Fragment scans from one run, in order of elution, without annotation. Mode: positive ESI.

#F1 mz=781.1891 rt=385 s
|ProductMz|Height|
|-----|-----|
|781.190|999|
|371.102|81|
|355.072|70|
|373.095|63|
|356.060|45|
|357.066|40|
|431.093|39|
|283.050|38|
|225.050|31|
|286.008|31|
|446.133|30|
|740.973|26|
|667.580|25|
|503.118|24|
|118.110|22|
|123.096|22|
|124.084|22|
|374.093|22|
|429.086|22|
|521.136|22|
|285.013|21|
|300.075|21|
|447.990|21|
|565.316|21|
|584.561|21|
|224.071|20|
|383.187|20|
|275.881|19|
|285.964|19|
|361.033|19|
|661.460|19|
|778.894|19|
|313.939|18|
|375.113|18|
|612.685|18|
|301.057|18|

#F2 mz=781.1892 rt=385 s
|ProductMz|Height|
|-----|-----|
|781.188|999|
|355.063|48|
|372.105|47|
|445.113|45|
|371.105|44|
|358.067|37|
|357.064|37|
|297.082|36|
|223.064|32|
|299.065|31|
|373.099|28|
|301.057|26|
|361.025|25|
|225.061|23|
|356.066|23|
|446.118|22|
|207.028|21|
|281.047|21|
|300.061|21|
|505.099|21|
|80.946|20|
|360.030|20|
|447.115|18|
|168.050|16|
|341.017|15|
|242.182|15|
|285.006|14|
|429.084|14|
|432.085|14|
|779.522|14|
|430.090|14|
|463.118|13|
|758.223|13|
|374.093|13|
|755.851|13|
|743.200|12|

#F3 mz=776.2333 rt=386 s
|ProductMz|Height|
|-----|-----|
|355.069|999|
|371.100|744|
|372.099|390|
|429.082|360|
|223.064|334|
|373.099|247|
|357.069|233|
|224.063|219|
|359.030|200|
|341.018|193|
|356.064|193|
|184.072|171|
|281.047|169|
|446.117|168|
|445.125|163|
|297.082|158|
|361.025|155|
|225.043|154|
|299.055|149|
|430.075|131|
|519.136|119|
|360.021|112|
|431.075|111|
|505.108|109|
|149.043|105|
|283.042|95|
|285.007|92|
|300.057|92|
|324.975|90|
|147.063|87|
|266.999|76|
|418.043|71|
|503.096|71|
|358.067|70|
|774.644|70|
|164.968|68|

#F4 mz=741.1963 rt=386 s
|ProductMz|Height|
|-----|-----|
|299.060|999|
|301.061|454|
|429.084|415|
|415.037|405|
|359.032|389|
|300.060|373|
|431.083|311|
|503.108|282|
|281.050|276|
|685.423|240|
|504.109|237|
|505.110|227|
|207.033|224|
|167.054|221|
|147.057|217|
|357.070|217|
|355.063|211|
|313.107|188|
|423.017|165|
|686.421|156|
|239.095|152|
|169.051|149|
|342.765|146|
|430.078|136|
|721.456|136|
|80.050|123|
|266.823|123|
|225.022|120|
|225.042|120|
|343.012|120|
|663.465|117|
|231.988|114|
|356.060|110|
|96.923|107|
|593.384|107|
|737.421|107|

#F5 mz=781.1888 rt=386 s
|ProductMz|Height|
|-----|-----|
|781.189|999|
|355.074|96|
|371.100|70|
|446.117|62|
|356.070|61|
|357.062|55|
|299.065|47|
|373.098|46|
|285.006|41|
|372.096|38|
|297.078|33|
|429.085|24|
|431.088|24|
|300.067|24|
|167.056|24|
|360.036|24|
|358.068|22|
|504.123|21|
|282.047|20|
|374.100|20|
|742.229|20|
|140.066|19|
|224.067|19|
|253.114|18|
|430.086|18|
|223.065|17|
|503.111|17|
|301.054|17|
|447.114|17|
|506.848|17|
|648.568|17|
|330.827|16|
|444.884|16|
|607.394|16|
|117.108|16|
|225.072|16|

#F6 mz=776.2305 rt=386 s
|ProductMz|Height|
|-----|-----|
|371.096|999|
|355.066|764|
|372.097|633|
|445.123|485|
|297.082|344|
|299.065|299|
|429.088|270|
|223.059|247|
|357.074|247|
|359.027|247|
|266.994|238|
|281.050|238|
|446.118|206|
|116.106|199|
|282.044|199|
|356.069|193|
|341.024|183|
|298.087|180|
|285.007|164|
|300.053|157|
|373.102|154|
|431.084|154|
|452.762|141|
|503.094|138|
|82.945|135|
|743.204|132|
|342.012|129|
|505.113|129|
|772.917|129|
|593.158|125|
|467.734|122|
|504.052|122|
|773.641|122|
|80.948|119|
|360.033|119|
|222.870|116|

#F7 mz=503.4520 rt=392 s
|ProductMz|Height|
|-----|-----|
|503.455|999|
|256.231|126|
|304.888|114|
|462.945|108|
|501.456|108|
|196.856|102|
|138.906|99|
|300.957|99|
|187.899|96|
|448.112|96|
|370.722|86|
|404.961|86|
|184.890|83|
|213.983|80|
|336.838|80|
|492.308|80|
|107.967|77|
|303.858|77|
|336.819|77|
|341.301|77|
|497.829|77|
|372.724|74|
|466.992|74|
|257.039|68|
|309.183|68|
|461.250|65|
|82.944|62|
|207.140|59|
|289.140|59|
|343.768|59|
|501.364|59|
|300.793|55|
|402.710|55|
|501.164|52|

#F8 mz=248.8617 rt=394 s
|ProductMz|Height|
|-----|-----|
|124.086|999|
|148.085|160|
|80.950|152|
|165.113|149|
|208.825|132|
|247.163|118|
|189.111|81|
|206.136|76|
|230.993|76|
|82.944|67|
|125.089|56|
|161.898|51|

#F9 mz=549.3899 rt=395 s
|ProductMz|Height|
|-----|-----|
|125.098|999|
|267.887|818|
|493.008|690|
|383.159|654|
|181.100|618|
|254.830|618|
|380.844|618|
|80.947|581|
|265.952|581|
|381.294|581|
|489.334|581|
|204.035|545|
|268.223|527|
|268.268|527|
|517.398|509|
|200.860|490|
|298.338|490|
|502.842|472|
|506.133|472|
|529.380|472|
|353.764|454|
|533.985|454|
|363.790|436|
|366.406|436|
|296.291|418|
|284.862|400|
|515.447|400|
|210.816|381|
|270.882|381|
|546.496|381|
|175.955|363|
|503.176|327|
|317.009|309|
|547.427|309|
|490.530|291|

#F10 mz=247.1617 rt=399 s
|ProductMz|Height|
|-----|-----|
|124.086|999|
|80.947|105|
|125.088|97|
|189.120|75|
|148.085|72|
|191.020|60|
|206.006|60|
|217.912|50|
|90.974|47|
|190.075|47|
|206.138|47|
|240.869|47|
|129.982|42|
|145.962|35|
|188.084|35|
|164.938|33|

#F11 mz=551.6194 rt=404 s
|ProductMz|Height|
|-----|-----|
|82.944|999|
|80.949|713|
|453.783|614|
|298.343|585|
|254.820|528|
|409.803|514|
|232.949|500|
|322.975|485|
|485.844|485|
|384.840|471|
|240.849|457|
|380.866|457|
|428.241|457|
|223.887|428|
|386.764|428|
|436.066|399|
|315.181|385|
|489.256|385|
|206.875|371|
|354.057|357|
|393.086|357|
|549.370|357|
|363.216|328|
|386.844|314|
|496.979|314|
|382.967|300|
|236.990|271|
|357.072|271|
|437.189|271|
|472.521|271|
|547.273|257|
|324.147|243|
|488.527|243|
|497.806|243|

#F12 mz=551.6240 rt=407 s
|ProductMz|Height|
|-----|-----|
|437.191|999|
|298.341|930|
|528.490|629|
|353.252|616|
|281.303|561|
|383.006|561|
|204.020|547|
|368.798|534|
|226.952|520|
|198.866|479|
|247.883|479|
|285.834|465|
|189.037|438|
|182.989|424|
|323.119|411|
|341.151|411|
|267.110|397|
|318.202|397|
|344.099|397|
|245.949|383|
|506.348|383|
|507.714|370|
|510.896|370|
|196.985|356|
|386.154|356|
|414.776|356|
|544.665|342|
|176.974|328|
|269.077|328|
|385.175|328|
|410.919|328|
|418.981|328|
|548.293|301|
|156.837|287|
|283.280|287|
|511.228|287|

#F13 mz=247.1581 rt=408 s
|ProductMz|Height|
|-----|-----|
|124.086|999|
|80.946|143|
|189.113|141|
|165.114|122|
|90.975|85|
|181.977|85|
|125.087|56|
|166.117|56|
|183.867|54|
|206.146|52|
|190.014|39|
|245.113|39|
|206.136|35|

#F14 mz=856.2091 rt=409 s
|ProductMz|Height|
|-----|-----|
|856.207|999|
|355.070|248|
|361.022|102|
|430.071|96|
|372.103|90|
|541.419|78|
|812.940|74|
|371.106|73|
|445.124|73|
|344.001|70|
|598.860|68|
|357.075|67|
|373.097|67|
|466.182|62|
|477.221|60|
|360.029|59|
|506.099|59|
|752.586|59|
|795.760|59|
|821.831|59|
|240.231|57|
|508.807|56|
|151.038|54|
|223.063|54|
|675.755|54|
|519.827|53|
|198.128|51|
|854.594|51|
|576.926|50|
|617.260|50|
|718.904|50|
|225.878|48|
|312.132|48|
|410.970|48|
|450.128|48|
|528.998|48|

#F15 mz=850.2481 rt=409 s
|ProductMz|Height|
|-----|-----|
|355.069|999|
|371.098|832|
|446.126|640|
|356.072|545|
|429.083|478|
|372.100|339|
|299.061|315|
|445.116|306|
|357.065|268|
|173.154|244|
|223.061|244|
|359.018|244|
|281.051|220|
|201.063|205|
|360.034|196|
|203.089|186|
|601.517|186|
|297.073|182|
|225.038|167|
|447.128|163|
|496.978|163|
|605.053|163|
|660.567|163|
|648.542|153|
|376.096|148|
|540.895|148|
|646.900|148|
|184.887|143|
|396.835|143|
|801.401|139|
|373.073|134|
|408.991|134|
|354.899|129|
|355.135|129|
|350.993|124|
|360.315|124|

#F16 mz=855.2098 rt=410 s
|ProductMz|Height|
|-----|-----|
|855.208|999|
|355.070|101|
|357.074|89|
|372.102|77|
|300.058|57|
|832.257|47|
|371.097|45|
|281.050|41|
|446.114|38|
|361.022|37|
|356.066|35|
|282.054|30|
|445.125|29|
|362.026|29|
|373.100|28|
|445.102|28|
|203.029|26|
|341.016|26|
|621.113|25|
|270.977|24|
|431.083|24|
|429.089|24|
|80.944|23|
|792.957|23|
|683.969|23|
|168.066|22|
|227.043|22|
|248.984|22|
|187.899|21|
|663.837|21|
|782.941|21|
|818.954|21|
|269.004|21|
|299.065|21|
|282.183|20|
|342.020|20|

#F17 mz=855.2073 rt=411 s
|ProductMz|Height|
|-----|-----|
|855.209|999|
|355.065|100|
|373.098|88|
|430.085|77|
|356.074|58|
|223.058|56|
|445.120|55|
|372.105|54|
|371.099|46|
|374.099|44|
|852.272|41|
|446.119|38|
|299.062|34|
|357.068|34|
|516.900|34|
|147.069|33|
|211.824|29|
|296.106|26|
|621.360|25|
|189.019|25|
|299.115|24|
|341.018|24|
|325.160|23|
|429.072|23|
|298.083|23|
|431.090|23|
|224.070|22|
|463.779|22|
|766.695|21|
|687.265|21|
|556.050|20|
|557.844|19|
|554.381|19|
|635.006|19|
|659.928|19|
|256.715|18|

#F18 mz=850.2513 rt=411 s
|ProductMz|Height|
|-----|-----|
|355.071|999|
|371.102|831|
|445.123|480|
|447.121|430|
|223.059|340|
|297.087|330|
|356.077|326|
|357.062|283|
|850.242|236|
|429.096|222|
|281.053|218|
|521.149|197|
|267.001|179|
|372.096|161|
|431.091|154|
|545.182|150|
|682.023|150|
|446.129|147|
|411.750|143|
|374.079|140|
|286.010|136|
|196.006|132|
|264.979|132|
|356.777|132|
|239.090|129|
|323.126|129|
|497.400|122|
|240.096|118|
|458.917|118|
|339.285|115|
|356.004|115|
|449.780|115|
|307.122|111|
|358.074|107|
|373.099|107|
|601.197|107|

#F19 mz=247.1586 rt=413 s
|ProductMz|Height|
|-----|-----|
|124.086|999|
|125.090|124|
|80.948|108|
|206.141|87|
|189.110|50|
|125.068|47|
|190.904|37|

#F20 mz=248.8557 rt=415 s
|ProductMz|Height|
|-----|-----|
|124.086|999|
|80.947|175|
|166.114|121|
|178.155|118|
|145.059|116|
|82.944|111|
|247.166|95|
|125.091|85|
|247.229|80|
|161.971|77|

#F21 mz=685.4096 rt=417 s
|ProductMz|Height|
|-----|-----|
|559.512|999|
|283.875|979|
|683.446|979|
|671.536|859|
|411.796|839|
|245.039|779|
|285.186|779|
|320.804|759|
|120.091|739|
|359.855|739|
|200.037|719|
|306.157|719|
|452.738|719|
|390.802|679|
|221.072|659|
|351.001|659|
|381.853|659|
|595.162|659|
|630.883|659|
|264.852|640|
|342.775|640|
|386.841|640|
|189.062|619|
|665.979|619|
|107.964|599|
|223.022|579|
|296.248|579|
|453.360|579|
|552.977|579|
|80.952|560|
|295.930|560|
|488.764|560|
|511.980|560|
|512.976|560|
|607.447|560|
|400.255|539|

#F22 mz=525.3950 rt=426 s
|ProductMz|Height|
|-----|-----|
|525.391|999|
|522.591|540|
|460.122|133|
|359.098|124|
|190.897|121|
|437.076|121|
|192.033|118|
|329.074|115|
|523.586|109|
|198.861|105|
|242.838|102|
|288.829|102|
|86.000|87|
|389.081|87|
|522.648|87|
|385.141|84|
|445.711|84|
|243.940|78|
|298.354|78|
|509.857|78|
|96.918|74|
|283.847|74|
|507.416|74|
|144.013|71|
|264.963|68|
|302.932|65|
|328.796|65|
|354.924|65|
|213.978|62|
|406.342|62|
|396.680|59|
|236.079|53|

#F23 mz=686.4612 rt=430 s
|ProductMz|Height|
|-----|-----|
|683.443|999|
|569.378|985|
|283.854|749|
|488.978|749|
|423.730|694|
|683.377|638|
|180.897|624|
|288.832|597|
|490.943|597|
|412.830|555|
|645.022|555|
|450.942|513|
|570.379|513|
|341.864|486|
|412.791|472|
|480.827|472|
|621.009|458|
|107.967|444|
|282.844|430|
|462.958|430|
|639.486|430|
|351.836|416|
|380.921|416|
|395.880|416|
|458.962|416|
|651.202|416|
|374.849|402|
|183.876|389|
|359.358|389|
|683.529|389|
|276.938|374|
|434.799|374|
|458.804|374|
|546.188|374|
|644.592|374|
|337.101|361|

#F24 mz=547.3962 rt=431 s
|ProductMz|Height|
|-----|-----|
|193.009|999|
|309.062|749|
|305.138|734|
|545.793|656|
|525.990|609|
|272.867|562|
|485.410|562|
|325.170|546|
|484.963|531|
|90.974|515|
|370.102|515|
|113.132|500|
|287.902|500|
|319.002|500|
|341.122|500|
|353.264|500|
|382.968|500|
|246.988|468|
|374.957|453|
|264.852|437|
|271.235|437|
|284.956|437|
|286.909|421|
|419.248|421|
|214.987|406|
|299.353|406|
|351.861|390|
|328.900|375|
|544.479|375|
|245.031|359|
|291.870|359|
|341.204|359|
|407.219|359|
|306.139|343|
|487.341|343|
|423.735|328|

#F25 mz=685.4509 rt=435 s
|ProductMz|Height|
|-----|-----|
|685.447|999|
|224.024|164|
|567.441|148|
|341.017|138|
|232.974|131|
|385.880|128|
|559.345|128|
|216.919|122|
|283.848|122|
|105.964|118|
|517.021|115|
|539.416|115|
|491.790|112|
|683.397|112|
|223.086|105|
|351.129|102|
|223.060|99|
|448.988|95|
|532.900|95|
|575.329|95|
|346.090|92|
|389.087|92|
|190.904|89|
|290.856|89|
|640.970|85|
|661.967|85|
|233.902|82|
|413.085|82|
|295.085|76|
|129.986|72|
|643.739|72|
|255.885|69|
|429.088|69|
|618.800|69|
|203.066|66|
|239.093|66|

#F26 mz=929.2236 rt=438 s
|ProductMz|Height|
|-----|-----|
|929.229|999|
|356.065|244|
|372.097|194|
|371.091|178|
|520.670|118|
|357.066|115|
|864.871|112|
|587.821|110|
|446.066|107|
|429.078|104|
|556.677|104|
|507.099|101|
|251.117|99|
|375.017|96|
|508.707|96|
|840.525|96|
|927.375|96|
|264.961|93|
|268.799|93|
|803.727|93|
|424.804|90|
|200.951|88|
|339.803|88|
|299.059|85|
|373.083|85|
|537.889|85|
|223.057|82|
|762.613|82|
|692.700|79|
|233.909|77|
|450.106|77|
|556.641|77|
|648.899|77|
|883.962|77|
|314.779|74|
|601.724|74|

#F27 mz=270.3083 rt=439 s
|ProductMz|Height|
|-----|-----|
|227.247|999|
|80.941|919|
|201.075|759|
|132.987|679|

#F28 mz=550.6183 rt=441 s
|ProductMz|Height|
|-----|-----|
|298.344|999|
|198.860|775|
|299.347|710|
|216.913|570|
|132.966|411|
|371.811|383|
|301.918|327|
|412.869|327|
|452.195|317|
|296.307|308|
|90.973|299|
|123.054|299|
|226.948|299|
|254.838|289|
|264.859|289|
|274.878|289|
|330.935|289|
|466.239|289|
|189.897|280|
|292.828|280|
|491.384|280|
|245.037|271|
|369.910|261|
|414.073|261|
|430.773|261|
|80.947|252|
|395.858|233|
|480.955|224|
|129.980|215|
|320.889|215|
|508.865|215|
|218.922|205|
|489.460|205|
|316.102|196|
|351.836|177|
|547.350|177|

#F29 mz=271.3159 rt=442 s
|ProductMz|Height|
|-----|-----|
|271.315|999|
|254.246|636|
|125.143|515|
|189.037|439|
|153.027|424|
|185.828|393|
|186.964|257|
|230.138|257|

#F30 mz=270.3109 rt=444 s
|ProductMz|Height|
|-----|-----|
|186.219|999|
|135.000|756|
|172.016|648|
|203.063|486|
|82.945|459|
|184.890|365|
|210.884|257|

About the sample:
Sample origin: Homo sapiens
Acquired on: maXis
Preparation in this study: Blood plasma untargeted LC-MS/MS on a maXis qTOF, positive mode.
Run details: method: LC-MS/MS positive mode maXis; material: blood plasma; treatment: probe drugs (omeprazole, dextromethorphan, caffeine, midazolam); clinical group: after antibiotics; time: 000 min after dosing
Project: INN - Drug Metabolism Blood
Repository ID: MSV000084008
